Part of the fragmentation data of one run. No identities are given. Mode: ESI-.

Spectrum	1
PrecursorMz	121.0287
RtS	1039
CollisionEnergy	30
peak_mz  Abund
84.968  6
93.034  22
102.880  6
121.029  100

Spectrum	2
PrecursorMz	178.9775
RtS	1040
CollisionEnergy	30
peak_mz  Abund
90.997  79
104.927  5
134.987  100
178.978  10

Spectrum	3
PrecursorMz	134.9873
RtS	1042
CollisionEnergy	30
peak_mz  Abund
79.000  6
87.924  14
90.924  10
90.997  100
103.919  33
104.927  12

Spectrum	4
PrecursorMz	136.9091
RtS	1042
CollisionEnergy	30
peak_mz  Abund
92.919  100
93.034  14

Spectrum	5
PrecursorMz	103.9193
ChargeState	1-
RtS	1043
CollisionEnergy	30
peak_mz  Abund
56.361  1
56.625  1
73.571  1
87.924  8
103.919  100

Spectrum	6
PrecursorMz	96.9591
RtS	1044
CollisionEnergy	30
peak_mz  Abund
78.958  11
79.956  5
96.959  100

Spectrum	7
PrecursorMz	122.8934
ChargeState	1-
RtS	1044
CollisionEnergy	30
peak_mz  Abund
78.997  97
83.115  9
87.924  57
94.992  40
104.852  9
105.935  13
122.893  100

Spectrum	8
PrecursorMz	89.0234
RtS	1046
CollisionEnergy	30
peak_mz  Abund
54.989  2
59.602  3
66.554  2
89.023  100

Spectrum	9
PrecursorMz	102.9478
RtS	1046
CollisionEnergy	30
peak_mz  Abund
57.033  18
59.013  24
66.017  11
87.924  100

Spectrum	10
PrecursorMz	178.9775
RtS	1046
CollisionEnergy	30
peak_mz  Abund
90.997  73
104.927  5
134.987  100
178.977  9

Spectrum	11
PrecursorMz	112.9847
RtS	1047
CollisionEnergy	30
peak_mz  Abund
68.995  100
112.985  5

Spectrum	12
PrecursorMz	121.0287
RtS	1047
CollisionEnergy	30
peak_mz  Abund
67.077  4
68.020  4
93.033  10
121.029  100

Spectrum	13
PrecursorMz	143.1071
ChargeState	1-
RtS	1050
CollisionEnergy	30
peak_mz  Abund
60.986  7
65.895  6
83.017  9
122.894  7
123.089  7
125.873  15
125.899  11
143.107  100

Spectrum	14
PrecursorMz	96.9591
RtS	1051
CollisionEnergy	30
peak_mz  Abund
78.958  11
79.956  5
96.959  100

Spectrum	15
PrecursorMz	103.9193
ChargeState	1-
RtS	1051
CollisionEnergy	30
peak_mz  Abund
50.107  1
69.547  2
74.390  1
87.924  4
91.649  1
92.628  2
103.919  100

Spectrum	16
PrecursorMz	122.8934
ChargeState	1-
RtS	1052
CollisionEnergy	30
peak_mz  Abund
55.050  6
78.997  100
87.924  41
94.992  16
95.013  10
105.935  10
122.893  95

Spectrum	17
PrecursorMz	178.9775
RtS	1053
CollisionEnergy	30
peak_mz  Abund
90.997  68
104.927  4
134.987  100
178.978  12

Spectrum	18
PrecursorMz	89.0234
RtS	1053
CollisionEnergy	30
peak_mz  Abund
54.605  3
61.722  3
71.012  3
74.812  3
89.023  100

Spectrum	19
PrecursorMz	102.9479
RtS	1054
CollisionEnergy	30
peak_mz  Abund
50.909  12
69.601  12
79.188  11
79.839  12
87.665  14
87.924  100

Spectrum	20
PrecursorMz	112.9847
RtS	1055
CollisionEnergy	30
peak_mz  Abund
68.995  100

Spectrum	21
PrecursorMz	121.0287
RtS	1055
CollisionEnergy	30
peak_mz  Abund
74.700  5
93.033  11
119.331  7
121.029  100

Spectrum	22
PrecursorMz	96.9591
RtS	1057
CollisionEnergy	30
peak_mz  Abund
78.958  11
79.956  5
96.959  100

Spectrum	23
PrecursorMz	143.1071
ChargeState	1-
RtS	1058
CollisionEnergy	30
peak_mz  Abund
92.888  7
125.872  18
125.898  7
143.107  100

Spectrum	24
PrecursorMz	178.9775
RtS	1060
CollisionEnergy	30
peak_mz  Abund
90.997  69
104.927  6
134.987  100
178.978  10

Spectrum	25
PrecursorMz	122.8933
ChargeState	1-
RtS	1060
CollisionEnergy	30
peak_mz  Abund
78.997  98
87.924  58
94.992  39
95.013  14
101.067  9
102.035  10
122.893  100

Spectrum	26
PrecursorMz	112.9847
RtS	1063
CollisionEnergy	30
peak_mz  Abund
68.995  100

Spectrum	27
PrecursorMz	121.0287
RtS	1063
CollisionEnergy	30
peak_mz  Abund
52.978  5
88.927  5
93.033  13
121.029  100

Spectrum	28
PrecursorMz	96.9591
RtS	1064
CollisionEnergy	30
peak_mz  Abund
78.958  11
79.956  6
96.959  100

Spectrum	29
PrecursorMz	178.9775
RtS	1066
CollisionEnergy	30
peak_mz  Abund
90.997  69
104.927  6
134.987  100
178.977  8

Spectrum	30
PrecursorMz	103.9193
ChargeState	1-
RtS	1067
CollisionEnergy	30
peak_mz  Abund
53.060  1
69.211  2
87.924  10
103.919  100

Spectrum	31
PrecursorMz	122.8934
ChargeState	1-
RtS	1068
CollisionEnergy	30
peak_mz  Abund
59.961  8
78.997  89
87.924  48
88.121  11
94.992  21
95.013  20
105.935  17
122.893  100

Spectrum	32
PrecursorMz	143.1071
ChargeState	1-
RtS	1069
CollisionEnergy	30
peak_mz  Abund
54.800  7
70.318  9
125.899  13
143.107  100

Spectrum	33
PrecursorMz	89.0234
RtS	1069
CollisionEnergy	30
peak_mz  Abund
50.855  2
55.513  2
59.987  2
82.034  2
82.664  2
89.023  100

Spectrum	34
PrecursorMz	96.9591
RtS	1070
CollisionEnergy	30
peak_mz  Abund
78.958  12
79.956  6
96.959  100

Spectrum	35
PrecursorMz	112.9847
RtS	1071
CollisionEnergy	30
peak_mz  Abund
68.995  100

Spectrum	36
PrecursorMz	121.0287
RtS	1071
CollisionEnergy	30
peak_mz  Abund
51.475  4
52.392  4
93.033  9
101.740  4
121.029  100

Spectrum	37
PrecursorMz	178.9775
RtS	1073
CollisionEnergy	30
peak_mz  Abund
90.997  67
104.927  5
134.987  100
178.977  8

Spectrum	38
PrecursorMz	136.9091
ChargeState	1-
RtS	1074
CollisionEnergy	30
peak_mz  Abund
92.919  100
93.034  19
108.021  4

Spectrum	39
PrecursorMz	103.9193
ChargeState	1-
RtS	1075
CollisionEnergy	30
peak_mz  Abund
50.193  1
54.232  1
62.929  1
87.924  7
103.919  100

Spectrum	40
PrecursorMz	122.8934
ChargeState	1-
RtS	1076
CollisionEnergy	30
peak_mz  Abund
78.997  89
87.924  35
94.992  18
95.013  20
122.893  100

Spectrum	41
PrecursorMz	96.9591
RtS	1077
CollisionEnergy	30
peak_mz  Abund
78.958  11
79.956  6
96.959  100

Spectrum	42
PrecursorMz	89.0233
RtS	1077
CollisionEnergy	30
peak_mz  Abund
51.475  3
59.012  3
61.818  2
67.628  3
89.023  100

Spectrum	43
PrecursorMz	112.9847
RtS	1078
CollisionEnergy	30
peak_mz  Abund
68.995  100

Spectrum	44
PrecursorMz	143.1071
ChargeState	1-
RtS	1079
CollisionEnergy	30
peak_mz  Abund
64.223  6
71.306  6
79.956  7
89.761  6
104.211  7
121.902  6
129.764  7
138.340  7
143.107  100

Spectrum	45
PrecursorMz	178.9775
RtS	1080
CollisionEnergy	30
peak_mz  Abund
90.997  61
134.987  100
178.977  11

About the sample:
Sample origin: Homo sapiens
Acquired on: Thermo Q Exactive Orbitrap
Preparation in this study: Cells detached with trypsin, extracted in 80% methanol, sonicated 30 min at 4 C, kept at -20 C for 1 h; supernatant analysed by reversed-phase UHPLC (HSS T3) ESI-MS/MS on Q Exactive, positive and negative mode.
Sample: treatment: normoxia (control); time: 24 h; material: cultured cells; strain: 5637 bladder cancer cell line; method: negative mode, reversed phase
Data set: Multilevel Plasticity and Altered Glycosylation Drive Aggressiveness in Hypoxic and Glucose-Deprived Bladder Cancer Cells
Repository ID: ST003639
